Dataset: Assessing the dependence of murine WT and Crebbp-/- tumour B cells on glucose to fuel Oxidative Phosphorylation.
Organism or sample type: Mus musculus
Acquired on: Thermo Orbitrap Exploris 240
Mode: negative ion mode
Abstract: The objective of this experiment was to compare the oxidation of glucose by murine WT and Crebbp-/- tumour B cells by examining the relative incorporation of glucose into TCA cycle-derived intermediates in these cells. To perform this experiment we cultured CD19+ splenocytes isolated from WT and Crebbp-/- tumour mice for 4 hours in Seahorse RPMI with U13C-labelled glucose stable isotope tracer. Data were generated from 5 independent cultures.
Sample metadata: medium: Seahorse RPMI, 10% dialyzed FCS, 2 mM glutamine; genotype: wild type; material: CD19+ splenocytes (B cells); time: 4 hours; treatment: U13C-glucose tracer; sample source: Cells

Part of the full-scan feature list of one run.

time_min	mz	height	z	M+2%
14.85	192.911	1.8e5	-	-
14.85	114.934	1.4e5	-	-
14.85	118.918	1.0e5	-	-
14.85	196.903	6.6e4	-	-
14.85	335.875	5.1e4	-	-
14.85	473.283	3.6e4	-	-
14.86	246.930	7.3e4	-	-
14.88	224.916	1.8e5	-	-
14.88	204.913	6.5e4	-	-
14.89	262.907	1.6e5	-	-
14.89	264.908	1.5e5	-	-
14.89	377.983	1.3e5	-	-
14.89	304.901	6.2e4	-	-
14.89	300.917	5.1e4	-	-
14.89	286.922	3.8e4	-	-
14.91	328.879	1.6e5	-	-
14.91	370.873	1.5e5	-	-
14.91	244.906	9.8e4	-	-
14.91	417.975	9.2e4	-	-
14.91	330.880	8.1e4	-	-
14.91	483.947	6.0e4	-	-
14.91	338.884	3.4e4	-	-
14.93	188.939	6.4e5	-	-
14.93	394.851	9.9e4	-	-
14.93	434.843	9.3e4	-	-
14.93	350.870	9.2e4	-	-
14.93	310.878	9.1e4	-	-
14.93	352.896	4.6e4	-	-
14.93	258.909	4.4e4	-	-
14.93	523.940	3.9e4	-	-
14.93	368.872	3.4e4	-	-
14.93	250.920	3.3e4	-	-
14.93	406.880	3.2e4	-	-
14.94	291.895	1.6e5	-	-
14.94	311.891	1.4e5	-	-
14.94	397.859	1.3e5	-	-
14.94	436.844	1.2e5	-	-
14.94	416.842	9.8e4	-	-
14.94	589.912	6.7e4	-	-
14.94	500.815	6.6e4	-	-
